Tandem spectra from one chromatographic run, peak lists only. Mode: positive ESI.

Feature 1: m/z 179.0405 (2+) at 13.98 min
large (25-100%): 91.622, 137.923, 155.933
medium (5-25%): 81.070, 115.040, 122.096, 137.096, 161.096, 161.132, 164.040

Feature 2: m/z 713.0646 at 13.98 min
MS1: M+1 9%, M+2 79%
large (25-100%): 177.044, 179.041
medium (5-25%): 71.037, 73.034, 88.064, 181.038, 283.050, 285.047, 287.044, 338.050

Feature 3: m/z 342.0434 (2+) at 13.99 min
large (25-100%): 71.037, 73.034, 74.096, 86.096, 91.509, 91.622, 91.624, 137.046, 222.038, 296.196

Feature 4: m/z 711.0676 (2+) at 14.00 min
large (25-100%): 177.044, 179.041
medium (5-25%): 71.037, 88.064, 283.050, 285.047
small (0-5%): 181.038, 336.053

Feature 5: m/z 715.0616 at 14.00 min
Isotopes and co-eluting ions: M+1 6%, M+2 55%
large (25-100%): 177.044, 179.041, 181.038
medium (5-25%): 71.037, 88.064, 285.046, 287.044, 289.041, 340.047
small (0-5%): 183.035

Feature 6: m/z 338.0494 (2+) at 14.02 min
large (25-100%): 71.037, 183.085
medium (5-25%): 73.034, 86.396, 96.833, 113.186, 154.086, 155.090, 160.989, 161.969

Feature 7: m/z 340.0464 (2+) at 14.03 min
large (25-100%): 71.037, 73.034, 281.738
medium (5-25%): 125.707, 132.294, 153.349, 154.507, 180.107, 216.806, 248.782

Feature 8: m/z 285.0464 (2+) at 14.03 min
large (25-100%): 55.055, 57.070, 69.070, 74.931, 81.070, 83.086, 95.086, 97.101, 109.101, 225.222

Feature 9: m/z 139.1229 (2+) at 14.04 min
large (25-100%): 139.123
medium (5-25%): 68.997, 96.081, 97.076, 98.096, 111.008, 111.092, 122.096
small (0-5%): 70.065, 94.065

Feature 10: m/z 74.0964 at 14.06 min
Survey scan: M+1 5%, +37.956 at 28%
large (25-100%): 74.096
small (0-5%): 74.060

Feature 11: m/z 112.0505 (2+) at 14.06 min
large (25-100%): 112.051
medium (5-25%): 95.024
small (0-5%): 69.045, 94.040

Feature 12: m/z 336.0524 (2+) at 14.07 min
large (25-100%): 86.096, 120.081, 136.076
medium (5-25%): 71.037, 72.081, 80.948, 91.622, 223.108, 308.938
small (0-5%): 152.482

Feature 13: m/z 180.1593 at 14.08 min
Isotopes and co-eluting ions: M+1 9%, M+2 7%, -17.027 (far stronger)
large (25-100%): 137.107

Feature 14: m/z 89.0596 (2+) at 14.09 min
large (25-100%): 72.081, 87.004, 89.060
medium (5-25%): 72.044, 72.937, 90.948, 96.009, 108.958
small (0-5%): 55.055, 74.998

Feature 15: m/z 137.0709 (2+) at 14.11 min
large (25-100%): 137.071
small (0-5%): 94.040, 94.065, 110.035, 110.060, 119.035, 120.081

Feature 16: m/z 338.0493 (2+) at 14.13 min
large (25-100%): 71.037, 80.948, 130.065, 182.082
medium (5-25%): 73.034, 155.090, 183.085, 217.027, 235.038, 235.975

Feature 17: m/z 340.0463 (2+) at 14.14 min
large (25-100%): 71.037, 130.065
medium (5-25%): 73.034, 91.622, 120.081, 143.073, 174.135, 217.027, 328.031, 335.120

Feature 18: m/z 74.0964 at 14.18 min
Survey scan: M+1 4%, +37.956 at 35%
large (25-100%): 74.096
small (0-5%): 74.060

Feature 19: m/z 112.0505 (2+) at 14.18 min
large (25-100%): 112.051
medium (5-25%): 95.024
small (0-5%): 69.045, 94.040

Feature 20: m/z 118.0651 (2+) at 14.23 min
large (25-100%): 118.065
medium (5-25%): 76.928, 86.096, 95.049, 105.045
small (0-5%): 58.065, 72.081, 77.039, 91.054, 101.120

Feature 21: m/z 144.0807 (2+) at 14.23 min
large (25-100%): 103.054, 144.081
small (0-5%): 72.081, 98.060, 117.070

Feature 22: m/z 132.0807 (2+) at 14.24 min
large (25-100%): 86.096
medium (5-25%): 132.081

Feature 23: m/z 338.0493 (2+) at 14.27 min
large (25-100%): 71.037, 80.948, 130.065
medium (5-25%): 73.034, 91.622, 155.090, 182.082, 183.085, 210.050, 217.027

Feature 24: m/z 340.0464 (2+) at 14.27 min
large (25-100%): 71.037, 80.948, 130.065
medium (5-25%): 73.034, 82.945, 120.081, 179.041, 196.027, 217.027, 302.093

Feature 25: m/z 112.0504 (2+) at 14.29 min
large (25-100%): 112.051
medium (5-25%): 95.024
small (0-5%): 69.045, 94.040

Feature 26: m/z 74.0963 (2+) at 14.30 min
large (25-100%): 74.096
small (0-5%): 74.060

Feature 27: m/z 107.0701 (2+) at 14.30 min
large (25-100%): 79.054
medium (5-25%): 89.060
small (0-5%): 95.049

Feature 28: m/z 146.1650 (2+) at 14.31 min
large (25-100%): 72.081, 112.112, 118.065
medium (5-25%): 58.065, 75.092, 129.139, 146.165

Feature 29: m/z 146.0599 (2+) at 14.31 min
large (25-100%): 72.081, 112.112, 118.065
medium (5-25%): 58.065, 75.092, 129.139, 146.060

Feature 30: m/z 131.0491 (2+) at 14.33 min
large (25-100%): 103.054
medium (5-25%): 114.091
small (0-5%): 131.049

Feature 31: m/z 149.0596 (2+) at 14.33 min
large (25-100%): 79.054, 103.054, 107.049
medium (5-25%): 93.070, 121.065, 131.049, 149.060

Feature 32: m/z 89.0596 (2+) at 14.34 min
large (25-100%): 72.081, 87.004, 89.060
medium (5-25%): 71.069, 72.937, 74.998, 75.496, 90.948, 91.621, 108.958

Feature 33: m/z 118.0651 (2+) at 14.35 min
large (25-100%): 95.049, 105.045, 118.065
medium (5-25%): 76.928, 77.039
small (0-5%): 58.065, 59.073, 72.081, 91.054, 100.112

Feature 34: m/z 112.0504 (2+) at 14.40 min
large (25-100%): 112.051
medium (5-25%): 95.024
small (0-5%): 69.045, 94.040

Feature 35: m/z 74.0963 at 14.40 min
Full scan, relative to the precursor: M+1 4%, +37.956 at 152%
large (25-100%): 74.096
small (0-5%): 74.060

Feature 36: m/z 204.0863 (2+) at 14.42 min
large (25-100%): 84.044, 126.055, 138.055, 144.066
medium (5-25%): 60.045, 96.044, 97.028, 98.060, 168.066, 186.076

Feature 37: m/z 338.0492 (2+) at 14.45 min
large (25-100%): 71.037, 73.034, 154.087, 155.090, 182.081, 183.085, 194.548, 248.579, 293.419, 358.652

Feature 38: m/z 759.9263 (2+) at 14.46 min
large (25-100%): 126.055, 186.076, 264.268
medium (5-25%): 138.055, 144.066, 204.087, 252.268, 265.272, 274.092, 282.279

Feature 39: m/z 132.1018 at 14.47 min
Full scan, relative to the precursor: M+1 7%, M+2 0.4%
large (25-100%): 86.096

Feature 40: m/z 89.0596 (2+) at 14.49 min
large (25-100%): 72.081, 87.004, 89.060
medium (5-25%): 72.044, 72.937, 74.998, 77.999, 90.948, 91.622, 108.958

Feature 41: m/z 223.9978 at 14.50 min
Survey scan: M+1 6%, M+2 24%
large (25-100%): 86.096
small (0-5%): 223.998

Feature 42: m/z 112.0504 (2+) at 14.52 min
large (25-100%): 112.051
medium (5-25%): 95.024
small (0-5%): 69.045, 94.040

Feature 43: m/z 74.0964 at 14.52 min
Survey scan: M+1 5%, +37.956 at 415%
large (25-100%): 74.096
small (0-5%): 74.060

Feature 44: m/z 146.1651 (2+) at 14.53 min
large (25-100%): 72.081, 112.112
medium (5-25%): 58.065, 75.092, 129.139, 146.165

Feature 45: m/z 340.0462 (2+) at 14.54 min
large (25-100%): 112.896, 114.893
medium (5-25%): 71.037, 73.034, 116.891, 138.771, 139.575, 237.515, 290.001, 301.192

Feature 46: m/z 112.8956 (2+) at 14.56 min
large (25-100%): 112.896
small (0-5%): 69.045, 70.048, 70.065, 71.940, 96.027, 96.081

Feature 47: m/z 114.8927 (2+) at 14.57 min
large (25-100%): 114.893
small (0-5%): 69.070, 71.049, 72.081, 86.084

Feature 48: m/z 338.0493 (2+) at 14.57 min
large (25-100%): 112.896, 114.893
medium (5-25%): 116.891

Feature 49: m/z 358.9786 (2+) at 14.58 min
large (25-100%): 55.990, 91.966
medium (5-25%): 56.974, 93.963

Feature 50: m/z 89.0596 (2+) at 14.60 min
large (25-100%): 87.004, 89.060
medium (5-25%): 72.044, 72.081, 72.937, 74.998, 84.003, 90.948, 96.009, 108.958

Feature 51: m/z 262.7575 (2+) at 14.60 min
large (25-100%): 112.896, 114.893
medium (5-25%): 70.065

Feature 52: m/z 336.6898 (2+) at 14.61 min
large (25-100%): 112.896, 114.893

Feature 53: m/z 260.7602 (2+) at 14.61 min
large (25-100%): 112.896

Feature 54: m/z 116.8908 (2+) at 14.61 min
large (25-100%): 116.891
small (0-5%): 58.065, 72.044, 72.081, 73.084, 74.931, 91.623, 100.112

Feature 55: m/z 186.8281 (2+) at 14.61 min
large (25-100%): 112.896
medium (5-25%): 88.022

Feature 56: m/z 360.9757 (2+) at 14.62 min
large (25-100%): 55.990, 91.966, 93.963, 129.018
medium (5-25%): 56.974, 57.988, 185.081

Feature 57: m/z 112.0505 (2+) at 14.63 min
large (25-100%): 112.051
medium (5-25%): 95.024
small (0-5%): 69.045, 70.942, 70.958, 89.002, 94.040, 98.007

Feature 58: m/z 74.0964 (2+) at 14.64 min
large (25-100%): 74.096
small (0-5%): 74.060

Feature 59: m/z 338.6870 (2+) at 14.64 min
large (25-100%): 112.896, 114.893
medium (5-25%): 116.891

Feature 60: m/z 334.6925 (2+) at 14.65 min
large (25-100%): 112.896

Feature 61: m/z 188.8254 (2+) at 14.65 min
large (25-100%): 112.896, 114.893
small (0-5%): 147.063

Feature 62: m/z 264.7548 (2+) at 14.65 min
large (25-100%): 112.896, 114.893
medium (5-25%): 86.096, 116.891, 122.071
small (0-5%): 144.048

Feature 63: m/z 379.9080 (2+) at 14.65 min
large (25-100%): 112.896
medium (5-25%): 114.893

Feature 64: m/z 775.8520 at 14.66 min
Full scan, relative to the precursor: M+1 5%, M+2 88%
large (25-100%): 186.828, 188.826, 239.831, 241.829, 243.826
medium (5-25%): 292.834, 294.831, 296.829
small (0-5%): 112.896, 190.823

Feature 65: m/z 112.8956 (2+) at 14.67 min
large (25-100%): 112.896
small (0-5%): 51.652, 70.065, 90.500, 122.267, 125.834, 126.466, 131.941

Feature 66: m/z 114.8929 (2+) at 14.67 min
large (25-100%): 114.893
small (0-5%): 62.419, 72.081, 91.623, 101.859, 104.617, 107.113, 133.192

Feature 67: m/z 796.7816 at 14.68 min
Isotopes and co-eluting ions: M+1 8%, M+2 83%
large (25-100%): 260.760, 262.758, 264.755
medium (5-25%): 112.896, 313.763, 315.761, 317.758

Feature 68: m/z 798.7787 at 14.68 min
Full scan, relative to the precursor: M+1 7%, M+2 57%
large (25-100%): 260.760, 262.758, 264.755
medium (5-25%): 266.753, 313.763, 315.761, 317.758
small (0-5%): 112.895, 319.755

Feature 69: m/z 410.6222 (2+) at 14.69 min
large (25-100%): 112.896
medium (5-25%): 114.893

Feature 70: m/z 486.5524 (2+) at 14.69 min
large (25-100%): 112.896, 114.893

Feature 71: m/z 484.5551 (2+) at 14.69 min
large (25-100%): 112.896
medium (5-25%): 114.893

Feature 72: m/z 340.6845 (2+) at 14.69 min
large (25-100%): 112.896, 114.893, 116.891

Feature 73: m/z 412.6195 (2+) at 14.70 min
large (25-100%): 112.896, 114.893
small (0-5%): 116.891

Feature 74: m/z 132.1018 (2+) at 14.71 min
large (25-100%): 86.096
medium (5-25%): 69.070

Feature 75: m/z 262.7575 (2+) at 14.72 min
large (25-100%): 112.896, 114.893
medium (5-25%): 70.065, 86.096

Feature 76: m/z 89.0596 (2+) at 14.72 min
large (25-100%): 87.004, 89.060
medium (5-25%): 72.044, 72.937, 74.998, 75.496, 90.948, 96.009, 99.948, 108.958

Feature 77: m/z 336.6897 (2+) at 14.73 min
large (25-100%): 112.896, 114.893

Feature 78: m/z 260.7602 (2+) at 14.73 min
large (25-100%): 112.896

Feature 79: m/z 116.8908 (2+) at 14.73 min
large (25-100%): 116.891
medium (5-25%): 72.044
small (0-5%): 58.065, 71.068, 72.081, 73.084, 74.931, 98.975, 100.076, 100.112

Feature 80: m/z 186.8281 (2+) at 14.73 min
large (25-100%): 88.022, 112.896
medium (5-25%): 139.058, 145.069
small (0-5%): 83.086

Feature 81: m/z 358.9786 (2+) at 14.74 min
large (25-100%): 55.990, 91.966
medium (5-25%): 56.974, 86.096, 93.963
small (0-5%): 132.102

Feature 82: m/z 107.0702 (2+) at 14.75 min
large (25-100%): 89.060
small (0-5%): 63.044

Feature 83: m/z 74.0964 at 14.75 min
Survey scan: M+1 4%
large (25-100%): 74.096
small (0-5%): 74.060

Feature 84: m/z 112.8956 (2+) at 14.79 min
large (25-100%): 112.896
medium (5-25%): 70.065, 96.081
small (0-5%): 58.065, 69.034, 71.940, 74.833, 103.897, 103.903, 104.918

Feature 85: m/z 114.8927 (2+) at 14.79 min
large (25-100%): 69.070, 70.065, 114.893
medium (5-25%): 59.049, 72.081, 73.065, 97.065, 97.076
small (0-5%): 55.055, 86.084

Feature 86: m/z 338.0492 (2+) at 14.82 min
large (25-100%): 112.896, 114.893
medium (5-25%): 71.037, 73.034, 96.995, 116.891, 182.081, 183.085, 256.264
small (0-5%): 333.876

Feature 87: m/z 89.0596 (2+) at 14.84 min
large (25-100%): 72.081, 72.937, 87.004, 89.060
medium (5-25%): 72.044, 74.998, 77.999, 90.948, 91.622, 108.958

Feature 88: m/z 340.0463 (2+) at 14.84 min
large (25-100%): 71.037, 73.034, 112.896, 114.893, 353.612
medium (5-25%): 188.192, 295.024, 306.397, 329.985, 336.427

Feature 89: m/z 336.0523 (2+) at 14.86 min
large (25-100%): 71.037, 112.896, 114.893, 203.082, 204.085
medium (5-25%): 86.096, 87.026, 217.064, 305.330, 334.495

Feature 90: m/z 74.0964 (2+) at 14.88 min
large (25-100%): 74.096
small (0-5%): 56.050

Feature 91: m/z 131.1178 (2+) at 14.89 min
large (25-100%): 131.118
medium (5-25%): 88.076
small (0-5%): 56.050, 58.065, 70.065, 84.081, 87.092, 89.906, 113.107, 129.102

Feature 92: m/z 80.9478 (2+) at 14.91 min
large (25-100%): 80.948
small (0-5%): 58.260, 60.523, 60.967, 68.137, 68.222, 75.049, 75.721, 90.123, 98.740

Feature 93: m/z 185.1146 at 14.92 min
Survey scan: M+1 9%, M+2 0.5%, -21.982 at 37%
large (25-100%): 185.115
small (0-5%): 116.838, 157.932

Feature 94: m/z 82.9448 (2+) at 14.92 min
large (25-100%): 82.945
small (0-5%): 51.612, 55.055, 57.050, 62.004, 103.464

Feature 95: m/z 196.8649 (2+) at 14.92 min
large (25-100%): 80.948

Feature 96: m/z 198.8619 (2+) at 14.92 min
large (25-100%): 80.948, 82.945

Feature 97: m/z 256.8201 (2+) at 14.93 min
large (25-100%): 80.948, 82.945

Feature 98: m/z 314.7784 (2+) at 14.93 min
large (25-100%): 80.948, 82.945
small (0-5%): 138.906

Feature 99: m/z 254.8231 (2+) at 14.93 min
large (25-100%): 80.948

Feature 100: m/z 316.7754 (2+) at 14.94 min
large (25-100%): 80.948, 82.945
medium (5-25%): 140.904

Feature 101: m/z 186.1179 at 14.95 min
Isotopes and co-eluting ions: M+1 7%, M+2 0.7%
large (25-100%): 186.118
small (0-5%): 61.063, 75.093, 95.095, 101.881, 164.990

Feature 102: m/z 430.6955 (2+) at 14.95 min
large (25-100%): 80.948
medium (5-25%): 82.945, 138.907, 140.904, 196.865, 198.862

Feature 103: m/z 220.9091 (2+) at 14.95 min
large (25-100%): 80.948
small (0-5%): 104.992

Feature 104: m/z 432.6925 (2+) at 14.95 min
large (25-100%): 80.948, 82.945
medium (5-25%): 138.906, 140.904, 196.865, 198.862

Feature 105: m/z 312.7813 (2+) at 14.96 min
large (25-100%): 80.948
medium (5-25%): 138.907

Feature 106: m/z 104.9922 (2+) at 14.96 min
large (25-100%): 51.785, 58.503, 63.727, 64.612, 96.048, 100.857, 123.441

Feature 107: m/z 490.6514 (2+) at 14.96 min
large (25-100%): 80.948, 82.945
medium (5-25%): 138.906, 140.904, 196.865, 198.862

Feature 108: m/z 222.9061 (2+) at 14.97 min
large (25-100%): 80.948, 82.945
medium (5-25%): 104.992

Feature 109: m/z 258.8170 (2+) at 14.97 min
large (25-100%): 80.948, 82.945
small (0-5%): 140.904

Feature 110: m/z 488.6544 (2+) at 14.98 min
large (25-100%): 80.948
medium (5-25%): 82.945, 138.906, 140.904, 196.865, 198.862

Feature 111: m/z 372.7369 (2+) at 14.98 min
large (25-100%): 80.948
medium (5-25%): 82.945, 138.907, 140.904
small (0-5%): 196.865

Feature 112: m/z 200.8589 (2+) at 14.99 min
large (25-100%): 80.948, 82.945

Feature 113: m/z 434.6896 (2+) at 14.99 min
large (25-100%): 80.948, 82.945
medium (5-25%): 138.906, 140.904, 198.862, 200.859

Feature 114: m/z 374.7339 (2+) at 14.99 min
large (25-100%): 80.948, 82.945
medium (5-25%): 138.907, 140.904, 198.862

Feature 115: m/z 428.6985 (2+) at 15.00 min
large (25-100%): 80.948
medium (5-25%): 138.907, 196.865

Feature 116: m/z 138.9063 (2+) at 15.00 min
large (25-100%): 80.948

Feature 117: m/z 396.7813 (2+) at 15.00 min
large (25-100%): 80.948, 82.945
medium (5-25%): 104.992, 138.907, 140.904

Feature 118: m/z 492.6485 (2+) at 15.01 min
large (25-100%): 80.948, 82.945
medium (5-25%): 138.906, 140.904, 196.865, 198.862, 200.859
small (0-5%): 142.901

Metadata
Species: Mus musculus
Instrument: Thermo Exactive Plus Orbitrap
Genotype: wild type
Time: 9 h
Treatment: LPS
Method: HILIC, positive mode
Material: bone marrow-derived macrophages
Sample: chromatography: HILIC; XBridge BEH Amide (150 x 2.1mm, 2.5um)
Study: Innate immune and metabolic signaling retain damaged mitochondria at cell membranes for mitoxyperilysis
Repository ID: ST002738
